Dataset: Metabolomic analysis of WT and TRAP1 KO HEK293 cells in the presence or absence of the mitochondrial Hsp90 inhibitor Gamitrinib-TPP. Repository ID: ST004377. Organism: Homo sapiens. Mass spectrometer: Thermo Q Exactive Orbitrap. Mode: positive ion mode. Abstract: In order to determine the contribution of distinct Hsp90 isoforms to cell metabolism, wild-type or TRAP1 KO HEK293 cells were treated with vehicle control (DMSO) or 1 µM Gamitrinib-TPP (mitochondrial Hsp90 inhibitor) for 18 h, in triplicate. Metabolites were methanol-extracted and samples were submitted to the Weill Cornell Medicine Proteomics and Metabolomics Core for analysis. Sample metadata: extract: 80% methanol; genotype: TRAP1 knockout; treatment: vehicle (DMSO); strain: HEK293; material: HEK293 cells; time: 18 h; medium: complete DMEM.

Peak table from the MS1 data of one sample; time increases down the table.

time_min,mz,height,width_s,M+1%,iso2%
7.05,202.123,2.2e4,41,-,-
7.05,147.113,2.2e4,28,-,-
7.05,421.138,2.1e4,11,-,-
7.05,245.059,2.1e4,9,-,-
7.05,330.037,2.0e4,18,-,-
7.05,174.149,2.0e4,32,-,-
7.05,213.123,1.9e4,9,-,-
7.05,335.020,1.9e4,15,-,-
7.07,167.083,2.0e5,14,-,-
7.07,103.087,1.2e5,209,-,-
7.07,295.027,1.0e5,16,-,-
7.07,103.054,8.0e4,9,-,-
7.07,369.112,5.9e4,14,-,-
7.07,76.076,4.8e4,19,-,-
7.07,481.093,3.8e4,13,-,-
7.07,107.049,3.7e4,14,-,-
7.07,455.069,3.4e4,13,-,-
7.07,305.081,3.3e4,16,-,-
7.07,172.075,3.2e4,18,-,-
7.07,266.016,3.2e4,19,-,-
7.07,534.191,2.7e4,8,-,-
7.07,332.045,2.6e4,19,-,-
7.07,432.120,2.1e4,11,-,-
7.07,168.077,1.8e4,27,-,-
7.07,509.971,1.7e4,15,-,-
7.07,133.086,1.7e4,8,-,-
7.09,264.054,8.1e4,15,-,-
7.09,188.068,3.1e4,13,-,-
7.09,172.097,2.8e4,27,-,-
7.09,164.136,2.1e4,55,-,-
7.09,140.082,2.0e4,18,-,-
7.09,153.138,2.0e4,22,-,-
7.09,154.122,1.9e4,45,-,-
7.09,228.022,1.9e4,13,-,-
7.09,352.986,1.7e4,13,-,-
7.09,184.133,1.6e4,81,-,-
7.11,139.098,1.6e5,14,-,-
7.11,166.075,6.7e4,18,-,-
7.11,91.054,3.6e4,15,-,-
7.11,243.170,3.3e4,15,-,-
7.11,137.071,3.0e4,313,-,-
7.11,125.082,2.1e4,51,-,-
7.11,185.092,1.9e4,22,-,-
7.11,235.080,1.9e4,35,-,-
7.11,164.107,1.8e4,51,-,-
7.11,160.108,1.7e4,18,-,-
7.14,148.042,3.4e4,13,-,-
7.14,544.170,2.6e4,5,-,-
7.14,181.015,1.7e4,32,-,-
7.16,132.095,2.3e5,11,-,-
7.16,133.099,1.3e5,5,-,-
7.16,148.097,1.1e5,16,-,-
7.16,132.093,7.8e4,17,-,-
7.16,160.097,5.3e4,22,-,-
7.16,164.071,4.6e4,16,-,-
7.16,134.027,4.1e4,14,-,-
7.16,237.087,2.9e4,14,-,-
7.16,154.061,2.2e4,44,-,-
7.18,357.109,4.3e4,10,-,-
7.18,194.084,4.0e4,20,-,-
7.18,335.127,3.3e4,9,-,-
7.18,370.154,2.8e4,9,-,-
7.18,439.112,2.4e4,9,-,-
7.18,445.129,2.3e4,5,-,-
7.18,398.136,1.7e4,5,-,-
7.18,125.084,1.5e4,5,-,-
7.20,363.126,1.3e5,11,17,-
7.20,376.154,4.2e4,9,-,-
7.20,245.149,3.1e4,19,-,-
7.20,392.287,2.9e4,28,-,-
7.20,261.121,2.4e4,17,-,-
7.20,233.149,2.3e4,7,-,-
7.20,198.209,2.2e4,39,-,-
7.20,149.071,2.2e4,88,-,-
7.20,266.172,2.1e4,19,-,-
7.20,421.085,1.9e4,6,-,-
7.20,127.050,1.8e4,51,-,-
7.20,278.903,1.6e4,7,-,-
7.22,200.176,8.4e4,17,-,-
7.22,190.107,4.9e4,21,-,-
7.22,226.180,2.9e4,14,-,-
7.22,132.132,2.8e4,10,-,-
7.22,98.071,2.2e4,10,-,-
7.24,204.112,1.4e5,14,-,-
7.24,106.086,1.2e5,20,-,-
7.24,205.120,5.7e4,7,-,-
7.24,175.119,5.5e4,24,-,-
7.24,156.077,4.5e4,28,-,-
7.24,298.061,3.4e4,10,-,-
7.24,75.031,2.8e4,14,-,-
7.24,438.242,2.8e4,9,-,-
7.24,330.145,2.6e4,9,-,-
7.24,338.884,2.1e4,10,-,-
7.24,265.177,2.1e4,48,-,-
7.24,210.956,1.9e4,7,-,-
7.24,127.075,1.6e4,26,-,-
7.26,364.151,9.0e4,14,-,-
7.26,213.098,7.7e4,51,-,-
7.26,79.990,5.9e4,35,-,-
7.26,162.076,3.7e4,14,-,-
7.26,476.201,3.0e4,10,-,-
7.26,416.260,2.8e4,7,-,-
7.26,134.060,2.5e4,17,-,-
7.28,342.170,1.2e5,12,17,-
7.28,204.131,1.0e5,16,-,-
7.28,217.092,9.0e4,12,-,-
7.28,214.091,5.2e4,31,-,-
7.28,220.128,3.6e4,11,-,-
7.28,454.004,3.4e4,7,-,-
7.28,432.238,2.6e4,11,-,-
7.28,127.123,2.4e4,15,-,-
7.28,175.108,2.4e4,9,-,-
7.28,293.128,2.3e4,9,-,-
7.28,167.031,2.0e4,10,-,-
7.28,257.116,1.8e4,7,-,-
7.30,329.142,1.5e5,15,-,-
7.30,132.111,9.1e4,16,-,-
7.30,258.170,6.0e4,121,-,-
7.30,242.284,4.6e4,30,-,-
7.30,361.164,3.7e4,10,-,-
7.30,216.160,2.4e4,30,-,-
7.30,157.134,2.2e4,33,-,-
7.30,252.102,2.1e4,10,-,-
7.32,258.074,2.2e5,10,12,-
7.32,132.110,1.5e5,14,-,-
7.32,215.139,6.6e4,30,-,-
7.32,346.073,6.5e4,12,-,-
7.32,85.028,4.8e4,16,-,-
7.32,411.143,3.7e4,15,-,-
7.32,345.187,3.6e4,12,-,-
7.32,145.049,3.4e4,7,-,-
7.32,236.021,3.2e4,6,-,-
7.32,274.042,2.7e4,10,-,-
7.32,133.063,2.6e4,20,-,-
7.32,367.169,2.2e4,10,-,-
7.32,460.224,2.0e4,9,-,-
7.32,131.118,2.0e4,29,-,-
7.34,307.044,1.4e5,11,-,-
7.34,205.120,6.1e4,6,-,-
7.34,389.160,4.5e4,9,-,-
7.34,132.124,4.1e4,14,-,-
7.34,321.201,3.8e4,7,-,-
7.34,332.096,3.2e4,12,-,-
7.34,209.103,3.2e4,14,-,-
7.34,395.163,2.7e4,7,-,-
7.34,348.174,2.5e4,11,-,-
7.34,326.192,2.5e4,9,-,-
7.34,369.134,2.0e4,11,-,-
7.34,243.097,1.5e4,7,-,-
7.36,202.107,2.3e5,14,8,24
7.36,368.055,1.2e5,16,-,-
7.36,184.097,9.4e4,15,-,-
7.36,417.158,6.3e4,11,-,-
7.36,299.091,6.0e4,14,-,-
7.36,405.128,3.9e4,15,-,-
7.36,345.077,2.0e4,9,-,-
7.36,213.160,1.9e4,21,-,-
7.38,118.091,2.4e5,17,15,53
7.38,280.055,8.0e4,14,-,-
7.38,483.193,6.1e4,11,-,-
7.38,322.040,5.9e4,11,-,-
7.38,505.174,5.0e4,10,-,-
7.38,132.091,4.8e4,21,-,-
7.38,303.191,4.6e4,10,-,-
7.38,207.078,3.6e4,45,-,-
7.38,373.181,3.6e4,12,-,-
7.38,367.059,3.5e4,10,-,-
7.38,221.115,3.0e4,14,-,-
7.38,204.101,2.0e4,9,-,-
7.38,324.037,1.7e4,6,-,-
7.38,143.106,1.7e4,13,-,-
7.40,305.124,1.5e5,19,-,-
7.40,119.083,1.1e5,19,-,-
7.40,205.121,5.1e4,5,-,-
7.40,340.068,4.0e4,11,-,-
7.40,324.091,3.5e4,11,-,-
7.40,110.071,3.2e4,15,-,-
7.40,181.094,2.5e4,9,-,-
7.40,390.037,2.2e4,10,-,-
7.40,472.029,2.2e4,16,-,-
7.42,177.134,1.4e5,5,-,-
7.42,269.088,9.4e4,19,-,-
7.42,346.084,5.7e4,12,-,-
7.42,349.059,4.8e4,12,-,-
7.42,257.147,4.4e4,8,-,-
7.42,152.070,4.2e4,9,-,-
7.42,327.077,4.0e4,14,-,-
7.42,187.116,3.8e4,16,-,-
7.42,127.061,3.7e4,29,-,-
7.42,158.040,3.6e4,14,-,-
7.42,446.032,2.5e4,12,-,-
7.42,370.045,2.1e4,9,-,-
7.42,384.029,2.0e4,12,-,-
7.42,300.201,1.9e4,10,-,-
7.42,182.117,1.8e4,16,-,-
7.45,209.092,8.0e4,19,-,-
7.45,304.074,5.8e4,15,-,-
7.45,288.191,2.9e4,11,-,-
7.45,111.092,2.6e4,71,-,-
7.45,422.070,2.0e4,6,-,-
7.45,190.097,2.0e4,15,-,-
7.45,137.065,1.9e4,10,-,-
7.45,313.051,1.9e4,9,-,-
7.45,139.075,1.8e4,8,-,-
7.47,118.100,3.0e4,10,-,-
7.47,184.920,2.4e4,13,-,-
7.47,189.970,2.4e4,14,-,-
7.47,118.074,2.3e4,8,-,-
7.47,234.918,2.2e4,10,-,-
7.47,223.008,2.1e4,13,-,-
7.47,306.127,2.0e4,20,-,-
7.47,304.008,2.0e4,9,-,-
7.47,323.909,1.8e4,15,-,-
7.49,118.090,1.6e5,16,-,-
7.49,310.128,2.3e4,21,-,-
7.49,344.984,1.6e4,11,-,-
7.49,208.108,1.6e4,15,-,-
7.49,164.143,1.6e4,32,-,-
7.51,444.894,2.0e4,9,-,-
7.51,265.177,1.7e4,10,-,-
7.53,192.102,4.7e4,18,-,-
7.55,155.054,9.8e4,19,-,-
7.55,199.001,3.8e4,106,-,-
7.55,232.032,3.2e4,25,-,-
7.55,220.069,3.2e4,10,-,-
7.55,218.033,1.6e4,19,-,-
7.57,132.116,6.6e4,9,-,-
7.57,78.956,3.4e4,225,-,-
7.57,100.050,2.6e4,26,-,-
7.57,400.081,2.1e4,10,-,-
7.57,127.112,2.1e4,55,-,-
7.57,140.082,2.0e4,56,-,-
7.57,173.165,1.7e4,65,-,-
7.57,105.996,1.7e4,35,-,-
7.59,176.029,9.9e4,13,-,-
7.59,180.077,6.4e4,11,-,-
7.59,188.128,5.2e4,31,-,-
7.59,211.996,5.0e4,14,-,-
7.59,180.044,3.1e4,18,-,-
7.59,132.078,2.7e4,9,-,-
7.59,322.022,2.5e4,15,-,-
7.59,364.033,2.3e4,18,-,-
7.59,301.036,2.2e4,6,-,-
7.59,610.183,2.1e4,19,-,-
7.59,230.113,1.9e4,11,-,-
7.59,380.868,1.8e4,13,-,-
7.59,137.132,1.8e4,10,-,-
7.59,147.053,1.7e4,15,-,-
7.59,140.057,1.6e4,24,-,-
7.61,216.058,1.4e5,39,10,-
7.61,301.150,1.2e5,13,-,-
7.61,345.186,3.4e4,14,-,-
7.61,432.238,3.2e4,10,-,-
7.61,252.101,2.5e4,11,-,-
7.61,256.175,2.2e4,66,-,-
7.61,112.087,2.1e4,95,-,-
7.61,257.116,2.0e4,13,-,-
7.61,387.101,1.8e4,10,-,-
7.61,122.547,1.7e4,9,-,-
7.63,329.142,2.2e5,24,15,-
7.63,271.096,1.2e5,16,17,-
7.63,192.040,1.0e5,16,-,-
7.63,334.054,6.3e4,40,-,-
7.63,261.043,6.2e4,16,-,-
7.63,234.024,6.0e4,20,-,-
7.63,282.030,4.6e4,20,-,-
7.63,361.164,4.4e4,10,-,-
7.63,476.201,3.7e4,13,-,-
7.63,219.134,3.2e4,15,-,-
7.63,416.260,3.2e4,10,-,-
7.63,454.004,3.1e4,16,-,-
7.63,174.132,3.0e4,11,-,-
7.63,262.059,2.5e4,10,-,-
7.63,236.021,2.1e4,19,-,-
7.63,186.038,2.0e4,14,-,-
7.63,128.045,1.7e4,6,-,-
7.63,502.410,1.6e4,11,-,-
7.63,127.075,1.6e4,15,-,-
7.63,290.269,1.6e4,28,-,-
7.66,293.078,1.5e5,20,14,-
7.66,342.170,1.2e5,11,-,-
7.66,460.224,4.1e4,11,-,-
7.66,438.242,3.2e4,9,-,-
7.66,164.056,3.1e4,20,-,-
7.66,475.986,2.8e4,16,-,-
7.66,369.134,2.4e4,11,-,-
7.66,115.075,2.3e4,11,-,-
7.66,326.192,2.1e4,9,-,-
7.66,367.169,2.1e4,16,-,-
7.66,87.093,2.0e4,14,-,-
7.66,274.017,1.8e4,11,-,-
7.66,316.027,1.6e4,14,-,-
7.68,248.149,2.4e5,14,12,-
7.68,258.068,1.8e5,19,12,-
7.68,255.119,1.1e5,18,-,-
7.68,364.151,1.1e5,13,-,-
7.68,187.057,3.5e4,15,-,-
7.68,250.051,3.5e4,19,-,-
7.68,194.085,3.3e4,46,-,-
7.68,167.082,3.0e4,95,-,-
7.68,366.917,2.9e4,33,-,-
7.68,82.065,2.5e4,16,-,-
7.68,345.116,2.1e4,9,-,-
7.68,400.244,2.0e4,30,-,-
7.68,363.117,1.9e4,13,-,-
7.68,271.002,1.8e4,10,-,-
7.68,147.113,1.8e4,27,-,-
7.68,408.102,1.7e4,8,-,-
7.70,146.081,1.4e5,13,-,-
7.70,277.101,9.2e4,38,-,-
7.70,405.128,6.5e4,15,-,-
7.70,132.118,6.1e4,15,-,-
7.70,389.150,4.4e4,15,-,-
7.70,298.061,4.3e4,18,-,-
7.70,318.077,4.2e4,30,-,-
7.70,348.174,2.8e4,14,-,-
7.70,383.146,2.7e4,15,-,-
7.70,296.052,2.1e4,14,-,-
7.70,251.068,2.0e4,16,-,-
7.70,187.180,2.0e4,320,-,-
7.70,435.106,2.0e4,14,-,-
7.70,139.123,1.9e4,14,-,-
7.70,342.051,1.8e4,11,-,-
7.70,340.072,1.7e4,10,-,-
7.70,344.030,1.7e4,6,-,-
7.70,167.101,1.6e4,65,-,-
7.70,150.055,1.6e4,19,-,-
7.72,244.932,5.3e4,36,-,-
7.72,236.074,3.5e4,19,-,-
7.72,274.042,2.6e4,15,-,-
7.72,487.131,2.4e4,11,-,-
7.72,227.029,2.1e4,10,-,-
7.72,416.057,2.1e4,12,-,-
7.72,305.170,1.8e4,6,-,-
7.72,309.052,1.6e4,15,-,-
7.74,162.076,2.2e5,13,6,8
7.74,168.063,1.1e5,13,-,-
7.74,196.058,6.4e4,12,-,-
7.74,174.076,4.3e4,13,-,-
7.74,207.088,3.0e4,49,-,-
7.74,292.044,3.0e4,39,-,-
7.74,266.172,2.0e4,17,-,-
7.74,147.998,1.8e4,61,-,-
7.74,265.177,1.7e4,51,-,-
7.76,174.124,8.7e4,14,-,-
7.76,156.065,4.3e4,14,-,-
7.76,118.123,2.5e4,23,-,-
7.76,277.023,2.4e4,10,-,-
7.76,365.920,1.6e4,19,-,-
7.78,152.070,4.0e4,27,-,-
7.78,242.007,1.5e4,10,-,-
7.80,140.969,3.1e4,13,-,-
7.80,250.949,1.9e4,17,-,-
7.83,138.055,1.5e5,21,-,-
7.83,160.108,8.6e4,16,-,-
7.83,214.064,7.2e4,18,-,-
7.83,166.107,2.8e4,71,-,-
7.83,366.095,1.8e4,14,-,-
7.85,100.039,4.1e4,101,-,-
7.87,372.103,8.7e4,16,19,-
7.87,278.955,2.4e4,14,-,-
7.87,304.008,2.3e4,20,-,-
7.87,302.974,2.2e4,16,-,-
7.87,404.913,1.7e4,18,-,-
7.89,247.004,7.0e4,14,-,-
7.89,234.918,3.6e4,16,-,-
7.89,286.943,2.1e4,16,-,-
7.89,444.894,2.0e4,18,-,-
7.91,296.918,1.5e4,11,-,-
7.94,307.019,2.7e4,12,-,-
7.94,173.078,1.9e4,22,-,-
7.96,194.118,1.7e5,286,-,-
7.96,331.064,6.9e4,16,-,-
7.96,150.051,4.6e4,12,-,-
7.96,325.047,2.5e4,16,-,-
7.96,407.050,1.7e4,10,-,-
7.96,366.073,1.7e4,10,-,-
7.98,186.112,1.4e5,14,-,-
7.98,170.117,1.2e5,17,12,-
7.98,265.035,6.0e4,16,-,-
7.98,144.081,5.8e4,15,-,-
7.98,303.065,3.5e4,17,-,-
7.98,206.094,2.7e4,16,-,-
7.98,475.133,2.3e4,9,-,-
7.98,150.112,2.2e4,99,-,-
7.98,336.033,1.8e4,17,-,-
7.98,339.122,1.5e4,12,-,-
8.00,146.060,1.3e5,15,-,-
8.00,276.144,8.4e4,28,-,-
8.00,221.092,5.7e4,14,-,-
8.00,132.081,5.4e4,13,-,-
8.00,222.112,4.9e4,16,-,-
8.00,352.011,4.1e4,15,-,-
8.00,170.060,3.7e4,17,-,-
8.00,218.092,3.5e4,13,-,-
8.00,334.038,3.1e4,14,-,-
8.00,414.077,2.1e4,12,-,-
8.00,174.149,1.7e4,64,-,-
8.00,309.069,1.6e4,12,-,-
8.00,154.123,1.6e4,59,-,-
